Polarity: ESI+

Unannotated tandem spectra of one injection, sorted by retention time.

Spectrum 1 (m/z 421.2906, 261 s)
139.1214 5
167.1055 5
323.1849 6
361.2541 8
403.2798 9
419.1599 5
419.2078 25
419.2436 60
419.2729 52
421.2919 100

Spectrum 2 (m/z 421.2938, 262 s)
197.1139 4
215.1385 3
231.0739 3
361.2277 7
401.1763 3
401.2295 6
403.2803 11
419.2373 49
419.2701 36
421.2906 100

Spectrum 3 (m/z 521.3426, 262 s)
155.1104 9
304.1588 9
307.1423 15
381.3568 9
449.1799 9
501.3176 10
518.2980 22
518.3436 13
519.3209 98
521.3406 100

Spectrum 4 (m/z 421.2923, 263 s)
137.0893 6
174.0955 3
219.1355 3
319.1508 4
349.2026 5
361.2385 7
403.2458 5
404.1919 4
419.2679 33
421.2921 100

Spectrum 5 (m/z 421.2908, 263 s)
183.1331 4
229.1447 4
361.2378 5
369.2457 3
403.2761 5
404.2820 3
419.1944 5
419.2402 33
419.2763 41
421.2922 100

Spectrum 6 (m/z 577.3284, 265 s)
157.0984 36
184.0693 35
193.1210 25
243.0737 24
463.2687 31
519.2940 30
559.3113 25
575.2744 34
575.3283 100
575.3557 95

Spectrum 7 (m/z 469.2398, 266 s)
97.0647 12
209.1136 20
225.1101 14
282.1167 13
353.1572 13
449.2377 16
466.2318 13
467.2397 26
467.2635 23
469.2401 100

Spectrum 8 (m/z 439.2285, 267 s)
133.0838 5
211.0946 6
223.1321 5
294.1114 9
312.1205 6
423.1159 6
436.2749 21
437.2204 9
437.2559 18
439.2313 100

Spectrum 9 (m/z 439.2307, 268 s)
130.0657 9
139.1137 9
235.1678 6
294.1094 11
312.1281 12
436.2760 23
437.2164 11
437.2530 16
437.2851 15
439.2280 100

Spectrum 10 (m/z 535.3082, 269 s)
226.1208 14
265.1124 11
351.2061 10
366.2167 11
391.2057 12
419.2432 12
477.2835 14
517.2847 11
532.3009 12
533.3102 100

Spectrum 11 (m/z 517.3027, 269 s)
81.0739 56
151.1088 65
179.0700 51
235.0979 81
461.2917 53
480.3389 45
501.2811 44
514.2195 51
515.2603 81
515.2884 100

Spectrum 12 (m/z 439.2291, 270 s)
133.0788 6
156.0118 5
163.0151 5
209.0581 5
259.0597 5
277.0634 5
294.1234 7
436.2747 9
437.2588 27
439.2289 100

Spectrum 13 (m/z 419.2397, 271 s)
139.1145 8
227.1320 10
229.1399 7
245.1370 6
373.1806 5
385.1931 5
399.2402 16
417.2233 16
417.2631 32
419.2406 100

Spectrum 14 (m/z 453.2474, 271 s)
95.0834 13
209.1126 9
225.1606 9
227.1295 12
245.0807 10
249.1528 13
279.1671 15
351.2224 11
451.2700 63
453.2482 100

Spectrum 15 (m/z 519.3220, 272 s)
171.1130 6
191.0920 6
217.1402 6
245.1338 8
333.1560 6
359.1594 6
501.3145 6
517.2360 8
517.3079 50
519.3283 100

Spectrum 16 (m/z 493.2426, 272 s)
171.1134 10
179.1078 10
249.1037 13
250.1117 11
351.2138 10
376.1447 9
413.1816 8
475.3294 9
491.2900 30
493.2405 100

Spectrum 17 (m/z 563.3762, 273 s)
143.1088 6
177.0550 8
199.0984 8
205.1207 6
213.1091 6
371.1445 6
543.3331 7
560.3375 15
561.3380 59
563.3682 100

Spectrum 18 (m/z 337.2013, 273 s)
125.0990 11
151.0876 7
172.0517 5
178.1267 5
199.0592 4
211.0984 5
316.6690 6
317.2029 6
335.2202 100
337.1995 25

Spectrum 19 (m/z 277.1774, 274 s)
85.0634 7
87.0516 12
121.0643 8
149.1295 7
199.0796 8
241.1265 7
259.1738 8
259.2104 9
261.1329 9
277.1795 100

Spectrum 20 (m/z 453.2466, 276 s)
163.0795 13
265.1331 11
305.6841 11
327.1716 11
351.2108 11
403.3125 11
450.3741 13
450.3927 14
451.2673 65
453.2445 100

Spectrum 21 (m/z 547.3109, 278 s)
123.1160 15
171.1037 19
245.1374 35
310.1837 15
385.2172 20
387.2347 43
435.2375 19
511.3225 14
529.2888 29
545.3390 100

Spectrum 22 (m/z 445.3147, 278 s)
133.0488 6
138.1082 7
159.1178 8
189.1127 9
206.1073 6
215.1340 6
227.1228 7
425.2530 12
443.2776 25
445.3132 100

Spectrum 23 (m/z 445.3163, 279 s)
125.0612 5
206.0899 4
210.0855 4
227.1278 7
233.1121 5
296.0898 5
425.2540 7
443.2674 17
443.3327 4
445.3131 100

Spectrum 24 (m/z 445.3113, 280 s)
99.0454 10
227.1242 9
255.1596 6
349.1433 5
411.2650 6
425.2515 14
443.2447 14
443.2863 10
443.3356 9
445.3163 100

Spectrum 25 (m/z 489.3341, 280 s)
163.1160 11
217.1565 7
303.1569 7
345.0806 7
363.1374 9
429.2908 7
469.3141 7
486.2783 9
487.2781 33
489.3381 100

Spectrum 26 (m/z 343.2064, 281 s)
119.0804 11
155.1017 14
202.1061 8
259.0865 8
269.1353 9
275.2078 11
279.2252 13
293.1416 10
327.2212 15
343.2064 100

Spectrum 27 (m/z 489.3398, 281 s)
156.0972 6
179.1064 5
227.1736 7
239.0562 5
247.0904 6
317.1699 6
340.8418 5
487.2217 5
487.2869 37
489.3394 100

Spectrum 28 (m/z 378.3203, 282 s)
89.0602 6
96.0899 5
125.0979 8
195.1182 6
242.2459 10
265.1479 5
311.7054 4
330.3016 7
376.2134 8
378.3206 100

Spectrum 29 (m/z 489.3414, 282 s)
169.0837 8
180.0727 6
183.1367 9
238.1107 8
373.2053 6
453.3398 10
478.2600 7
487.2897 41
487.7929 5
489.3380 100

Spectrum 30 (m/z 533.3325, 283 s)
123.0806 16
184.0721 48
245.1402 22
319.1859 23
373.2272 42
515.3092 40
518.3265 34
530.3289 21
531.2699 42
531.3134 100

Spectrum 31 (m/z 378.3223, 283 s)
89.0579 8
158.0068 7
161.1340 7
171.1390 8
212.9747 7
283.1339 7
286.2758 10
314.3513 7
319.1839 9
378.3221 100

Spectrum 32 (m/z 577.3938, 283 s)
125.0943 19
213.1136 25
227.1274 14
387.1990 10
388.2049 12
401.2130 16
557.2971 19
574.3022 15
575.3228 50
577.3924 100

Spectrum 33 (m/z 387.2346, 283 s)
134.0880 3
216.0723 4
218.0560 3
243.1173 4
258.1108 3
339.0605 3
350.2489 4
385.1670 4
385.2592 11
387.2335 100

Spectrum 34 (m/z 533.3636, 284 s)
104.1064 10
125.0965 8
184.0718 24
217.1437 12
373.2220 8
391.2093 10
515.3154 10
518.3207 21
531.3045 39
533.3656 100

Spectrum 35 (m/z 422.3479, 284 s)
83.0848 8
120.1007 8
176.1305 8
242.2523 13
253.1571 8
253.1975 9
286.2722 10
405.3237 8
420.2793 18
422.3479 100

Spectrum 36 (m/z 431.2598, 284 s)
125.0955 2
161.0600 2
179.0707 2
249.1556 2
259.0742 2
291.1530 3
347.2177 2
395.2901 2
429.2758 12
431.2605 100

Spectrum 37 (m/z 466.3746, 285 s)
125.0565 8
207.1001 8
257.1914 7
263.1656 7
277.1856 7
374.3470 7
449.3508 14
463.2892 12
464.2781 15
466.3748 100

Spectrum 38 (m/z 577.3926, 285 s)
143.1083 9
227.1264 22
228.1295 9
363.2126 7
387.2037 8
539.2890 7
557.2881 8
574.3102 7
575.3378 41
577.3900 100

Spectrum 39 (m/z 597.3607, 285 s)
89.0588 8
143.1090 8
209.1226 9
310.6615 8
415.2451 8
581.4185 11
583.3252 8
594.3550 16
595.3403 36
597.3578 100

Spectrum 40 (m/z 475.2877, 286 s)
179.1441 1
191.0983 2
318.1897 1
331.1723 2
351.2147 1
371.2115 1
383.2542 1
472.3462 2
473.3093 8
475.2880 100

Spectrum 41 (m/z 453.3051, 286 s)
171.1379 100
172.1425 20
256.2607 7
437.2542 7
437.2969 7
450.3497 17
451.2324 14
451.2666 18
451.3045 8
451.3638 7

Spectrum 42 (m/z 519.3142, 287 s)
107.0842 2
217.1474 4
283.1759 3
351.2160 3
501.3372 3
503.3254 2
516.2970 2
517.3112 16
517.3353 14
519.3160 100

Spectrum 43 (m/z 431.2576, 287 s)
133.0638 100
227.1320 9
277.1424 10
279.1182 13
291.1579 12
297.1365 30
412.2761 14
413.2724 11
429.2242 26
429.2837 50

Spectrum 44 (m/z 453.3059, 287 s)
171.1375 100
178.1091 6
256.2633 10
300.2869 7
314.2721 7
450.3479 19
450.3748 23
451.2614 21
451.3705 12
451.3858 13

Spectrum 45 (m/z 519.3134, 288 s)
125.0946 1
143.1063 2
227.1616 1
273.1028 1
359.2440 1
516.2987 1
517.2378 1
517.3111 12
517.3876 2
519.3153 100

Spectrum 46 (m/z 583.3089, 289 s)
171.1354 4
177.1145 3
365.1700 3
373.2193 3
395.2098 7
397.2101 3
423.1982 4
580.3575 3
581.3271 13
583.3103 100

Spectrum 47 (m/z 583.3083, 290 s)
89.0611 6
109.0990 6
133.0843 7
171.1351 26
338.1680 7
388.3427 6
395.1978 10
580.3403 9
581.3271 20
583.3105 100

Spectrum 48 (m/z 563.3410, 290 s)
171.1042 2
189.1110 5
227.1270 5
401.2118 3
415.2419 3
421.2599 2
525.3080 3
543.3117 5
561.3407 21
563.3417 100

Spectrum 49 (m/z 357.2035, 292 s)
81.0377 10
128.9739 10
133.0665 11
179.1050 9
223.1333 11
226.1253 9
241.1109 10
355.2445 14
355.2806 10
357.2049 100

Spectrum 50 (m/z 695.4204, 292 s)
184.0696 5
289.1934 4
335.2151 4
433.2336 6
629.3305 4
692.4020 5
692.4722 4
693.4135 6
693.4703 6
695.4188 100

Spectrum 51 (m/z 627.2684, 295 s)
263.0783 11
335.2281 13
432.3822 13
542.0073 21
623.0327 17
624.0320 100
624.3094 24
625.0501 18
625.3288 22
627.2754 34

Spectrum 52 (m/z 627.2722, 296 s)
157.0992 13
212.2280 14
227.1249 14
263.0774 13
281.0999 13
624.0336 100
624.3072 62
625.3188 30
625.3445 33
625.3873 16

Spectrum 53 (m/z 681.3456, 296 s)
143.1017 16
181.1252 14
184.0750 15
407.2378 14
677.3846 19
678.3730 15
679.3255 24
679.4169 39
679.4610 55
681.3473 100

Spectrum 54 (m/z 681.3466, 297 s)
175.0868 7
431.2493 10
607.8288 7
629.3660 9
678.3716 21
678.4117 18
679.3391 26
679.4318 25
679.4550 23
681.3398 100

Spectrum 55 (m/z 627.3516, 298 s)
149.0987 15
151.0767 20
213.1104 13
345.1764 12
435.2081 19
624.0370 100
624.3034 72
625.0284 31
625.3220 43
625.3587 31

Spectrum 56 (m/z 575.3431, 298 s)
189.1104 57
227.1275 99
245.1378 80
387.2375 100
399.2333 45
415.2411 53
539.3245 64
557.3331 73
573.3295 66
575.3363 69

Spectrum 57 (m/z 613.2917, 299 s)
161.0934 23
217.0717 21
227.0589 26
227.1288 27
245.0700 39
263.0813 46
301.0951 18
425.1894 28
611.3389 71
613.2886 100

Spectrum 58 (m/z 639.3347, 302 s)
211.1332 12
337.2344 11
393.2260 14
425.1860 12
451.2327 13
636.3783 19
637.3389 29
637.3899 21
637.4260 18
639.3358 100

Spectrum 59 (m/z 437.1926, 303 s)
121.0959 2
139.1073 2
191.1063 2
239.1407 3
239.1682 2
277.0214 2
368.2045 2
405.2342 2
435.2733 18
437.1949 100

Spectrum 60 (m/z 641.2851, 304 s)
227.1264 39
245.0691 21
263.0791 25
415.1606 14
453.1732 35
454.1879 18
638.4584 15
639.3251 26
639.3633 24
641.2817 100

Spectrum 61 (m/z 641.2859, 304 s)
227.0590 10
227.1259 39
245.0702 29
263.0758 16
415.1646 13
437.1932 10
453.1714 18
471.1880 20
639.3384 25
641.2849 100

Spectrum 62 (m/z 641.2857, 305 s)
227.1225 29
263.0793 21
333.2018 13
453.1791 22
454.1823 17
471.1901 14
638.3550 13
639.3370 16
639.3790 15
641.2793 100

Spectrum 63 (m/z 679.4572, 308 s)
133.0996 7
184.0705 13
208.1500 6
227.1336 8
281.1535 8
296.2990 6
677.3426 20
677.3904 19
677.4401 20
679.4600 100

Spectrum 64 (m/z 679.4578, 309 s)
184.0723 7
227.1265 9
397.2169 8
523.2763 9
623.3447 9
676.3713 10
677.3225 8
677.3708 17
677.4254 37
679.4620 100

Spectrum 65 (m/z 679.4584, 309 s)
89.0616 12
143.1040 8
184.0744 16
351.1966 12
467.2840 8
676.3745 13
676.4204 9
677.3352 17
677.3925 33
679.4571 100

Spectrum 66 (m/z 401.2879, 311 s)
165.1259 7
184.0738 8
221.0852 7
257.1436 9
341.1441 7
358.1675 8
383.3561 7
399.2144 13
399.2707 67
401.2876 100

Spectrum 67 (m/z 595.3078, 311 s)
141.0898 11
227.1310 13
337.2260 13
433.2169 12
563.7305 11
581.3132 20
592.3574 11
592.4234 11
593.3328 58
595.3083 100

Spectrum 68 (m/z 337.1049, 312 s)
97.0986 13
99.0824 9
123.0713 13
151.0979 10
154.0573 10
193.1231 9
207.1447 9
335.1928 19
335.2216 100
337.1082 79

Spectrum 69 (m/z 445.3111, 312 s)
125.0968 8
159.1144 7
193.1454 7
286.1912 8
310.1831 8
317.1931 8
407.3248 10
425.3112 7
443.2961 48
445.3116 100

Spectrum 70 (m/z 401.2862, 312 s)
119.0837 10
147.1284 7
170.0949 7
172.9649 10
219.1409 8
267.2022 7
347.2075 7
375.1873 9
399.2705 27
401.2818 100

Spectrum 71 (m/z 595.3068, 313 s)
170.1164 9
211.0891 8
227.1251 9
259.0897 10
407.2136 11
592.3172 15
592.3802 19
592.4140 13
593.3256 22
595.3055 100

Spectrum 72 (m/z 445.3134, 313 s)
95.0874 7
123.1186 7
127.1090 9
208.1167 7
307.2418 6
310.0647 8
376.1667 11
427.3120 11
443.2964 47
445.3151 100

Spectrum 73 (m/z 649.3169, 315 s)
146.1040 10
249.1108 19
459.2702 11
475.2292 17
475.2845 10
475.3102 13
629.3687 10
647.3586 19
647.4101 31
649.3187 100

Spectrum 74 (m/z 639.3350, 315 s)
141.1236 12
179.1038 11
245.0739 9
361.1311 10
500.1848 9
636.4079 11
636.4523 10
637.3336 40
637.4045 28
639.3373 100

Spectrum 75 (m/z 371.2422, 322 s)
97.0990 14
125.0951 15
171.1056 5
189.1169 10
192.1571 5
268.2595 9
295.2265 5
369.1915 8
369.2617 11
371.2446 100

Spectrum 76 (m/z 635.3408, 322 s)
249.1040 8
267.1240 6
319.2274 8
351.1798 6
447.2417 7
632.4182 12
632.4787 6
633.3577 27
633.4301 9
635.3427 100

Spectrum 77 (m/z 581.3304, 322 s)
83.0840 7
227.1289 6
293.2170 9
385.2302 6
388.2199 6
421.2180 8
578.3523 15
579.3176 20
579.3540 22
581.3328 100

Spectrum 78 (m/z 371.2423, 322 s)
125.0953 17
171.1054 10
189.1123 16
268.2657 12
275.1986 10
324.1418 11
369.2205 17
369.2574 20
369.3190 12
371.2440 100

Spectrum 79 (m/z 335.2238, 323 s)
83.0485 40
89.0612 33
201.1656 93
218.1250 24
247.1770 32
249.0600 21
253.0732 25
315.2029 29
318.2119 51
333.2094 100

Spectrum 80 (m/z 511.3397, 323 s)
95.0504 8
133.0804 14
137.0971 13
199.0884 8
295.1857 8
297.1395 11
473.3693 8
509.3070 9
509.8251 7
511.3448 100

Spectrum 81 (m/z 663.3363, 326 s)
81.0698 9
227.1265 9
249.1114 8
351.1801 8
437.2177 13
475.2523 7
625.3050 10
661.3723 10
661.4290 13
663.3371 100

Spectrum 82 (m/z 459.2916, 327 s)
135.1135 2
159.1180 3
173.1402 2
189.1630 2
299.2591 2
315.2338 2
441.3360 2
443.3449 2
457.2851 3
459.2935 100

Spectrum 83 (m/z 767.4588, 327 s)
373.2373 6
437.2146 8
579.3481 10
763.4219 5
764.4022 9
764.4411 14
764.5258 8
765.4395 17
765.5336 7
767.4575 100

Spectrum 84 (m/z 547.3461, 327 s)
148.1232 2
191.0942 2
226.1204 2
403.2426 2
487.2472 2
529.3216 2
544.3365 2
544.3688 2
545.3395 13
547.3474 100

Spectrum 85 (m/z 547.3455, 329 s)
83.0841 2
201.1181 2
310.1887 2
369.2411 1
429.2595 2
489.2685 1
491.3613 1
545.2487 1
545.3400 13
547.3458 100

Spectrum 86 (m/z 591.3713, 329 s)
121.1011 2
189.1073 2
227.1284 2
401.2294 3
410.3288 2
588.3602 3
588.4241 2
589.3332 6
589.3956 6
591.3720 100

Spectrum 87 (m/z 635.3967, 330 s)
107.0827 3
213.1117 3
323.1810 3
447.2240 3
467.3488 3
633.3083 5
633.3522 4
633.4040 6
633.4687 4
635.3995 100

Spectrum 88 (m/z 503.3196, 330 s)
109.0972 5
159.1105 3
167.1031 4
189.1205 3
317.1649 3
347.1874 3
483.2866 4
501.2768 11
501.3238 21
503.3184 100

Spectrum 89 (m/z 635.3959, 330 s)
107.0908 3
301.0934 4
479.2553 5
632.3066 3
632.3714 6
632.4270 4
632.4717 4
633.3630 15
633.4527 5
635.3986 100

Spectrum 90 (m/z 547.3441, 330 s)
193.1246 3
249.1418 4
259.0797 4
313.1960 3
357.2097 3
515.7691 4
529.3431 4
544.3323 4
545.3444 25
547.3491 100

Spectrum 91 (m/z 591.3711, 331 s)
126.0941 4
143.1142 5
403.2788 3
410.3293 4
415.2393 4
428.3374 4
588.3800 7
588.4376 4
589.3751 14
591.3682 100

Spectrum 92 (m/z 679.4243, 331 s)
184.0710 11
319.2127 5
487.3148 5
661.4211 5
662.4302 5
676.4172 5
676.4943 6
677.3909 16
677.4829 6
679.4226 100

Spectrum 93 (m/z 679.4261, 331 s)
184.0697 14
211.1600 10
517.3182 9
658.4310 9
676.3896 13
676.4827 10
677.3635 22
677.4077 16
677.4565 21
679.4191 100

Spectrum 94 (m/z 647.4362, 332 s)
145.1063 14
153.0883 10
231.0959 11
259.1704 12
267.1224 10
349.1951 11
644.3525 11
645.3400 22
645.3964 53
647.4277 100

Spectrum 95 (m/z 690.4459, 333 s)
109.1029 50
133.0851 39
146.0741 39
311.2589 42
417.2747 41
435.2377 52
687.3809 89
687.4379 100
688.4001 71
688.4382 49

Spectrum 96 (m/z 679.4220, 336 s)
119.0871 8
184.0714 12
295.1470 7
347.1711 7
438.2115 7
491.3141 19
676.4080 13
677.3586 37
677.4106 24
679.4155 100

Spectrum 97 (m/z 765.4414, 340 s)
227.1258 12
351.2076 8
437.2091 8
496.3372 9
577.3500 17
712.6382 8
762.4272 14
763.4041 19
763.4522 16
765.4398 100

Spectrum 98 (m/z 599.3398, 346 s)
89.0581 3
177.1107 4
229.2114 3
255.0850 3
299.0713 4
485.3086 7
486.3060 3
555.3531 11
556.3499 3
599.3393 100

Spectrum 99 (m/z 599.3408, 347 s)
273.0942 4
299.0712 4
323.2564 4
485.3095 16
486.3132 6
517.3749 3
555.3491 13
556.3535 5
597.3521 7
599.3412 100

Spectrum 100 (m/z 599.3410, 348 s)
255.0806 4
259.0781 4
273.0935 4
299.0719 6
323.2595 5
485.3092 12
486.3125 4
555.3526 12
556.3532 5
599.3392 100

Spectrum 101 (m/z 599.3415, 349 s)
89.0606 3
299.0729 4
333.1454 4
435.3072 3
485.3114 8
555.3470 13
556.3500 6
597.3419 3
597.3743 4
599.3402 100

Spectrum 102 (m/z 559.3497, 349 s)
85.0292 10
127.0378 9
145.0488 10
181.0514 9
241.0687 47
242.0700 12
259.0803 100
260.0839 14
541.3411 9
557.3678 9

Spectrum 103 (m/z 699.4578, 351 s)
101.0613 70
125.0933 74
227.1215 42
259.1532 47
371.1627 57
457.3520 48
512.2922 45
696.4266 78
697.3175 62
697.4067 100

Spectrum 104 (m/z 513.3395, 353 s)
93.0682 3
203.0587 3
225.1621 3
249.1315 3
327.2495 3
469.3278 3
510.3665 3
511.2645 3
511.3276 9
513.3409 100

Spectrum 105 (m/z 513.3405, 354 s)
79.0528 2
159.1140 2
211.1943 2
263.2369 2
277.1713 2
465.2415 3
489.2072 2
511.3144 7
511.3395 8
513.3396 100

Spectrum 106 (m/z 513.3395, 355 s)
89.0564 3
133.0874 3
181.1238 3
221.1167 3
247.0961 3
443.0641 2
476.2974 4
495.2865 2
511.3363 11
513.3400 100

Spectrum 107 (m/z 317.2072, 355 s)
161.1333 8
181.1186 8
196.0900 10
234.1624 10
258.1087 8
273.2227 10
274.2160 10
288.1315 12
296.6944 10
317.2046 100

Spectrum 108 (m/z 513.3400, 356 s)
89.0599 4
119.0903 6
135.1227 4
175.1506 4
183.0986 5
184.0757 5
367.2530 4
511.3033 8
511.3446 8
513.3416 100

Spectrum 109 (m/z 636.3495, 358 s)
105.0695 35
133.0850 7
133.1046 6
177.1099 6
633.3542 26
633.4154 12
633.8665 15
634.3661 16
634.4038 12
636.3502 100

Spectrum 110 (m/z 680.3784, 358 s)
79.0555 13
105.0694 25
183.0832 10
317.2102 12
385.1706 12
677.4135 27
677.9023 43
678.4021 20
678.4617 22
680.3745 100

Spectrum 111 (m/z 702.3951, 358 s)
105.0680 30
133.0851 18
333.2050 12
423.2263 12
547.3541 12
698.5452 12
699.4034 16
699.9171 14
700.4022 26
702.3887 100

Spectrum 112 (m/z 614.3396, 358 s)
101.0630 10
105.0697 31
177.1145 11
241.2174 19
317.2059 11
551.3104 15
611.3262 17
611.4964 14
612.3688 26
614.3347 100

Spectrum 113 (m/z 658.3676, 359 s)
89.0596 17
105.0708 21
133.0878 19
177.1122 24
217.1068 20
503.3038 17
655.4000 22
655.8618 25
656.3825 24
658.3657 100

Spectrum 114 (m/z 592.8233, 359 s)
89.0578 18
105.0680 25
239.1576 11
589.3326 22
589.4037 40
589.8099 32
589.8521 12
590.3478 27
590.3912 32
592.8218 100

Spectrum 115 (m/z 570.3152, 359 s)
83.0486 16
89.0577 16
105.0704 28
241.2144 25
313.2744 24
567.2283 21
567.3082 100
567.8076 19
568.3154 32
570.3113 79

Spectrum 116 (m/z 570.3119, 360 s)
105.0697 36
133.0851 30
177.1102 32
227.1273 27
313.2692 26
483.2866 19
567.3120 52
568.3173 48
568.4026 20
570.3106 100

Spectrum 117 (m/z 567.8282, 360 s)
105.0692 100
221.1364 61
232.1407 26
286.1746 27
299.1457 32
415.2589 29
551.3937 29
564.3487 27
565.3209 82
565.3695 67

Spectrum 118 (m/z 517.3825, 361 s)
85.0324 10
183.1163 9
184.0736 15
215.0909 11
227.1315 10
405.2245 12
514.3235 11
515.3000 29
515.3603 100
517.3787 98
